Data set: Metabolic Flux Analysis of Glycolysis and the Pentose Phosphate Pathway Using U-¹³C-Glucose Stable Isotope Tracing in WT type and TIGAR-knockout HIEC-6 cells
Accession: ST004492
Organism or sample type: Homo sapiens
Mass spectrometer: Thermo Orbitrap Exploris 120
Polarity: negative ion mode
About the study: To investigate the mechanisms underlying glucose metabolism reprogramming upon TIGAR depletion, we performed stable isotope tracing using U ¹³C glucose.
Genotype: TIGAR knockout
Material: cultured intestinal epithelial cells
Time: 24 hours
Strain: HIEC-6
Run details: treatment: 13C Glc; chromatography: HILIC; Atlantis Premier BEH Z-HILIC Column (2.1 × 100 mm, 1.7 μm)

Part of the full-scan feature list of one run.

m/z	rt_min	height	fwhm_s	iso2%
399.102	5.76	2.0e5	2	-
236.044	5.76	3.0e5	2	-
217.854	5.77	1.5e6	2	-
354.839	5.77	4.8e5	5	-
554.823	5.77	2.0e5	5	-
194.906	5.78	8.0e5	1	-
262.815	5.78	2.4e5	4	-
298.819	5.78	2.1e6	4	-
295.826	5.78	4.6e5	4	-
567.037	5.78	3.3e5	2	-
299.819	5.78	2.0e5	4	-
569.052	5.79	1.3e6	2	-
402.995	5.79	9.4e5	2	-
276.815	5.79	7.3e5	4	-
408.012	5.79	4.8e5	2	-
574.068	5.79	3.8e5	2	-
336.828	5.79	2.9e5	6	-
247.032	5.79	2.8e5	3	-
822.941	5.79	2.0e5	2	-
575.082	5.79	1.1e6	2	-
691.027	5.79	9.5e5	2	-
168.989	5.79	4.4e5	22	-
823.939	5.79	3.4e5	2	-
828.956	5.79	2.1e5	2	-
570.065	5.80	1.7e6	2	-
565.048	5.80	1.1e6	2	8
593.050	5.80	4.7e5	2	-
696.044	5.80	4.5e5	2	25
201.025	5.80	3.9e5	10	-
676.010	5.80	3.1e5	2	-
272.926	5.80	2.6e5	4	-
598.066	5.80	2.1e5	2	-
158.939	5.80	9.8e5	4	-
670.993	5.80	8.0e5	2	-
135.895	5.80	4.3e5	5	-
713.009	5.80	2.1e5	2	-
431.039	5.81	1.8e6	4	3
191.984	5.81	6.1e5	6	-
444.934	5.81	3.4e5	5	-
235.979	5.81	2.2e5	29	-
426.022	5.81	1.5e6	4	-
199.851	5.81	7.1e5	3	-
179.892	5.81	3.1e5	3	-
426.924	5.81	2.3e5	7	-
271.926	5.82	1.9e6	3	-
99.926	5.82	2.3e5	5	-
168.981	5.82	6.6e5	3	-
217.083	5.82	3.1e5	2	-
265.043	5.82	1.5e6	2	-
210.029	5.82	1.4e6	2	-
421.064	5.82	6.2e5	1	-
308.006	5.82	3.5e5	2	-
427.964	5.82	2.7e5	2	-
363.925	5.82	2.5e5	2	-
344.006	5.82	2.5e5	10	-
363.965	5.82	2.4e5	2	-
120.981	5.82	2.2e5	2	-
362.973	5.82	2.2e5	2	-
265.948	5.82	2.1e5	2	-
519.041	5.82	2.1e5	2	-
232.011	5.82	2.0e5	2	-
191.020	5.83	5.6e5	3	-
193.026	5.83	3.7e5	4	-
329.987	5.83	3.6e5	2	-
309.954	5.83	3.6e5	2	-
192.018	5.83	3.2e5	2	-
210.008	5.83	3.1e5	2	-
358.948	5.83	2.0e5	2	-
141.017	5.83	5.9e5	1	-
341.999	5.83	2.1e5	9	-
266.946	5.83	2.0e5	2	-
275.872	5.84	3.7e5	7	-
158.939	5.84	8.0e5	10	-
274.872	5.85	1.9e6	7	-
256.862	5.85	5.5e5	6	-
366.991	5.85	3.1e5	11	-
99.926	5.85	2.5e5	2	-
334.839	5.85	2.0e5	4	-
352.849	5.86	2.3e5	4	-
199.851	5.87	1.0e6	14	-
316.779	5.87	8.6e5	11	-
191.984	5.87	6.4e5	3	-
296.829	5.87	5.3e5	15	-
135.895	5.87	4.4e5	2	-
445.053	5.87	1.0e6	2	-
133.014	5.87	3.2e5	5	-
295.831	5.87	2.0e6	12	-
276.821	5.87	8.6e5	12	7
192.911	5.87	5.3e5	5	-
215.859	5.87	3.0e5	6	-
141.017	5.88	7.4e5	4	-
175.016	5.88	2.1e5	1	-
218.852	5.89	1.2e6	15	-
117.929	5.89	1.0e6	6	-
130.023	5.89	4.5e5	1	-
136.892	5.89	1.5e6	6	-
292.837	5.89	7.5e5	12	-
165.019	5.89	2.8e5	2	-
112.012	5.89	2.8e5	1	-
317.779	5.89	2.6e5	11	-
131.026	5.90	3.3e5	1	-
372.808	5.90	2.2e5	9	-
178.884	5.90	1.0e6	3	-
129.019	5.90	8.5e5	3	-
87.036	5.90	6.8e5	1	-
265.043	5.91	5.2e5	2	-
135.895	5.91	5.2e5	2	-
154.966	5.91	4.8e5	2	-
173.009	5.91	4.3e5	2	-
177.023	5.91	4.1e5	2	-
395.982	5.91	3.6e5	2	-
86.033	5.91	2.0e6	2	-
130.023	5.91	1.8e6	2	-
175.016	5.91	9.6e5	2	-
88.040	5.91	8.1e5	2	-
133.033	5.91	6.7e5	2	-
296.056	5.91	6.6e5	2	-
112.012	5.91	5.1e5	2	-
89.043	5.91	4.3e5	2	-
178.026	5.91	3.2e5	1	-
111.009	5.91	2.9e5	2	-
114.019	5.91	2.6e5	2	-
134.036	5.91	2.0e5	2	-
132.029	5.91	8.2e5	1	-
87.036	5.91	6.9e5	2	-
134.047	5.91	2.4e5	30	-
85.029	5.92	8.9e5	2	-
71.014	5.92	2.5e5	2	-
130.023	5.93	7.2e5	1	-
141.017	5.94	7.2e5	2	-
192.911	5.95	8.4e5	4	-
214.859	5.95	2.1e6	8	-
136.892	5.95	1.6e6	4	-
141.017	5.95	7.6e5	1	-
191.984	5.95	6.6e5	8	-
138.971	5.95	2.6e5	2	-
117.929	5.96	1.2e6	3	-
172.001	5.97	3.0e5	2	-
194.901	5.97	2.4e5	2	-
296.056	5.98	5.2e5	2	-
178.884	5.98	3.4e5	3	-
395.982	5.98	2.4e5	2	-
271.926	5.98	1.3e6	2	4
99.926	5.98	3.3e5	7	-
219.562	5.98	2.9e5	2	-
440.132	5.99	5.8e5	2	-
117.929	5.99	1.4e6	2	-
189.052	5.99	4.9e5	2	-
201.025	5.99	2.7e5	9	-
118.927	6.00	3.5e5	3	-
118.918	6.00	6.0e5	1	-
98.949	6.00	3.4e5	1	-
203.067	6.00	2.4e5	2	-
402.995	6.00	2.1e5	3	-
176.895	6.01	9.2e5	1	-
135.895	6.01	6.8e5	3	-
82.954	6.01	2.9e5	1	-
200.851	6.01	2.6e5	15	-
136.892	6.01	1.8e6	4	-
114.934	6.01	7.7e5	3	-
350.860	6.01	2.1e5	7	-
141.017	6.01	7.6e5	2	-
177.903	6.01	3.1e5	6	-
135.895	6.02	6.3e5	1	-
133.014	6.02	4.0e5	9	-
176.895	6.03	1.1e6	2	-
327.070	6.03	3.8e5	2	-
168.043	6.03	8.9e5	2	-
238.969	6.03	2.2e5	28	-
117.929	6.04	1.8e6	2	-
192.911	6.04	1.3e6	6	-
273.883	6.04	5.6e5	12	-
118.927	6.04	4.5e5	1	-
99.926	6.04	4.3e5	6	-
190.986	6.04	2.8e5	17	-
78.959	6.04	1.8e6	2	-
96.970	6.04	1.5e6	1	-
158.939	6.04	9.7e5	1	-
191.984	6.05	6.9e5	4	-
201.071	6.05	3.1e5	4	-
141.017	6.05	7.9e5	7	-
196.903	6.05	5.9e5	11	-
304.979	6.05	4.5e5	9	-
177.903	6.05	4.0e5	3	-
132.900	6.05	3.3e5	14	-
194.901	6.05	2.8e5	6	-
115.004	6.05	2.7e5	6	-
238.913	6.05	2.5e5	6	-
176.895	6.05	1.2e6	3	-
114.934	6.05	6.9e5	2	-
133.014	6.05	6.1e5	6	-
541.086	6.06	5.4e5	2	-
242.080	6.06	4.0e5	5	-
114.949	6.06	2.2e5	13	-
168.043	6.07	1.9e6	3	-
192.911	6.08	1.5e6	5	-
236.953	6.08	7.8e5	8	-
196.904	6.08	3.5e5	9	-
136.892	6.08	1.9e6	4	-
236.971	6.08	1.3e6	30	-
114.934	6.08	8.4e5	6	-
96.970	6.09	1.5e6	1	-
132.900	6.09	3.3e5	2	-
196.910	6.09	3.7e5	10	-
216.856	6.10	3.0e5	4	-
327.070	6.10	2.8e5	2	-
265.043	6.10	9.0e5	3	-
191.984	6.11	6.7e5	1	-
331.928	6.11	2.9e5	5	-
201.071	6.11	2.9e5	3	-
316.890	6.12	4.1e5	7	-
364.968	6.12	3.0e5	2	-
199.851	6.12	1.3e6	3	-
218.858	6.12	4.7e5	6	-
98.956	6.12	3.9e5	1	-
216.858	6.12	3.8e5	1	-
216.847	6.12	2.1e5	4	-
277.821	6.13	5.1e5	3	-
336.878	6.13	2.3e5	4	-
212.901	6.13	2.1e5	3	-
194.891	6.14	1.0e6	1	-
114.934	6.14	9.3e5	2	-
177.888	6.14	7.3e5	1	-
516.107	6.14	4.0e5	2	-
377.993	6.14	2.7e5	2	-
168.911	6.14	2.2e5	3	-
271.926	6.14	2.2e5	2	-
117.929	6.14	1.8e6	3	-
257.845	6.14	1.5e6	2	-
180.883	6.14	1.5e6	2	-
135.895	6.14	8.5e5	3	34
276.842	6.14	7.2e5	1	-
99.926	6.14	5.7e5	11	-
174.937	6.14	5.6e5	2	-
201.071	6.14	5.4e5	1	-
181.878	6.14	5.3e5	2	-
213.899	6.14	4.7e5	3	-
180.842	6.14	4.3e5	4	-
349.812	6.14	4.2e5	2	-
168.989	6.14	4.1e5	8	-
178.844	6.14	3.9e5	4	-
181.881	6.14	3.9e5	1	-
348.814	6.14	3.0e5	2	-
197.895	6.14	2.9e5	3	-
97.959	6.14	2.3e5	2	-
251.845	6.14	2.1e5	2	-
176.917	6.14	2.1e5	1	-
202.079	6.15	1.2e6	3	-
178.884	6.15	3.8e5	3	-
318.868	6.15	3.3e5	3	-
374.797	6.15	2.3e5	2	-
297.829	6.15	2.2e5	3	-
356.787	6.15	2.2e5	2	-
274.826	6.15	2.1e5	4	-
276.821	6.15	2.0e6	4	-
114.934	6.15	8.9e5	2	-
234.820	6.15	5.6e5	2	-
278.810	6.15	5.1e5	3	-
132.900	6.15	4.9e5	5	-
274.872	6.15	4.5e5	4	-
404.904	6.15	4.1e5	3	-
292.837	6.15	1.7e6	3	6
314.785	6.15	5.4e5	3	-
215.859	6.15	3.9e5	4	-
372.808	6.15	3.9e5	3	-
376.746	6.15	2.9e5	2	-
354.798	6.15	2.2e5	3	-
599.112	6.16	5.9e5	2	-
594.095	6.16	4.0e5	2	-
200.859	6.16	2.3e5	4	-
199.851	6.16	1.6e6	2	-
200.851	6.16	3.5e5	6	-
96.970	6.17	8.0e5	3	-
190.986	6.17	2.5e5	9	-
114.934	6.18	7.9e5	2	-
176.895	6.18	1.0e6	5	-
196.903	6.18	4.8e5	27	-
118.927	6.18	4.6e5	2	-
96.970	6.19	7.6e5	2	-
196.895	6.19	3.8e5	2	-
213.908	6.19	2.6e5	5	-
192.911	6.19	1.1e6	5	-
141.017	6.19	7.4e5	7	-
117.929	6.20	1.8e6	3	-
114.934	6.20	8.1e5	3	-
132.900	6.20	3.6e5	1	-
96.970	6.21	7.7e5	2	-
118.927	6.21	4.1e5	5	-
259.022	6.22	2.0e5	2	-
191.984	6.22	7.1e5	6	-
135.895	6.22	6.7e5	4	-
485.199	6.22	5.3e5	7	-
134.047	6.23	6.9e5	1	-
78.959	6.24	1.4e6	1	-
178.884	6.24	8.2e5	1	-
191.020	6.25	5.8e5	1	-
296.820	6.25	8.1e5	6	-
168.989	6.25	3.8e5	13	-
158.939	6.26	1.2e6	17	-
431.039	6.26	1.2e6	4	-
217.003	6.26	7.9e5	7	-
532.987	6.26	5.3e5	5	-
482.939	6.26	5.3e5	5	-
280.450	6.26	4.9e5	5	-
392.903	6.26	4.8e5	3	12
486.959	6.26	4.6e5	5	-
432.868	6.26	4.3e5	5	-
194.901	6.26	4.0e5	4	-
481.942	6.26	4.0e5	5	-
427.851	6.26	3.9e5	5	-
508.999	6.26	3.3e5	3	-
111.009	6.26	3.1e5	4	-
567.424	6.26	2.7e5	4	-
547.441	6.26	2.0e5	3	-
592.996	6.26	1.8e6	4	14
274.872	6.26	1.1e6	5	-
426.022	6.26	1.0e6	4	-
280.949	6.26	8.9e5	4	-
197.895	6.26	8.7e5	4	-
191.020	6.26	8.5e5	2	-
263.475	6.26	7.6e5	3	-
487.956	6.26	6.5e5	5	-
510.002	6.26	6.1e5	3	-
397.920	6.26	5.5e5	4	17
626.946	6.26	4.4e5	5	-
621.929	6.26	3.5e5	5	53
519.481	6.26	3.4e5	3	-
665.900	6.26	2.7e5	7	-
198.893	6.26	2.3e5	5	-
426.854	6.26	2.1e5	5	-
575.907	6.26	2.0e5	2	-
587.979	6.27	1.6e6	4	15
265.984	6.27	8.3e5	4	-
282.959	6.27	6.0e5	4	-
527.970	6.27	5.3e5	4	-
193.026	6.27	4.8e5	3	20
527.958	6.27	4.3e5	4	-
133.014	6.27	3.9e5	8	-
256.862	6.27	3.5e5	4	-
415.931	6.27	2.7e5	4	-
536.457	6.27	2.6e5	2	23
410.914	6.27	2.4e5	4	-
431.871	6.27	2.2e5	4	-
275.872	6.27	2.0e5	5	-
376.023	6.27	2.0e5	6	-
201.025	6.27	1.2e6	8	15
178.884	6.27	1.0e6	2	-
283.458	6.27	8.0e5	5	-
547.940	6.27	4.6e5	3	-
532.975	6.27	4.5e5	4	12
536.956	6.27	3.2e5	3	-
550.448	6.27	2.4e5	3	-
266.909	6.28	2.0e5	7	-
304.979	6.28	5.5e5	12	-
218.942	6.28	4.7e5	13	-
660.883	6.29	2.0e5	7	-
425.081	6.29	6.7e5	5	10
584.888	6.29	3.4e5	8	-
134.047	6.30	1.6e6	4	-
135.895	6.30	6.5e5	3	-
589.905	6.30	3.8e5	8	-
427.087	6.30	3.3e5	3	-
114.934	6.30	5.2e5	2	-
199.851	6.31	1.3e6	16	-
229.047	6.31	4.3e5	3	-
346.982	6.31	3.3e5	2	-
247.057	6.31	2.3e5	2	-
216.848	6.31	2.1e5	3	-
216.847	6.31	2.0e5	8	-
338.066	6.31	7.3e5	2	7
340.073	6.31	3.1e5	2	24
136.892	6.32	1.4e6	1	-
99.926	6.32	3.9e5	4	-
481.998	6.32	2.0e5	5	-
316.779	6.33	1.5e6	9	-
317.779	6.33	5.4e5	8	-
314.785	6.33	2.4e5	7	-
135.895	6.34	7.7e5	3	-
132.900	6.34	3.4e5	7	-
219.852	6.34	2.3e5	13	-
141.017	6.35	5.7e5	7	-
114.934	6.35	6.7e5	6	-
191.984	6.35	5.0e5	2	-
136.892	6.36	1.9e6	3	-
117.929	6.36	1.4e6	2	-
292.837	6.36	5.7e5	17	-
99.926	6.36	4.2e5	4	-
134.047	6.36	6.3e5	5	-
192.911	6.38	9.8e5	2	-
201.025	6.38	5.0e5	2	-
135.895	6.38	8.1e5	4	-
141.017	6.38	6.5e5	2	-
296.829	6.38	4.1e5	17	-
276.821	6.39	6.6e5	17	-
354.061	6.39	5.3e5	2	-
356.068	6.39	2.4e5	3	-
136.892	6.41	2.1e6	5	-
132.900	6.41	3.9e5	6	-
615.107	6.41	3.4e5	3	-
191.984	6.42	5.7e5	3	-
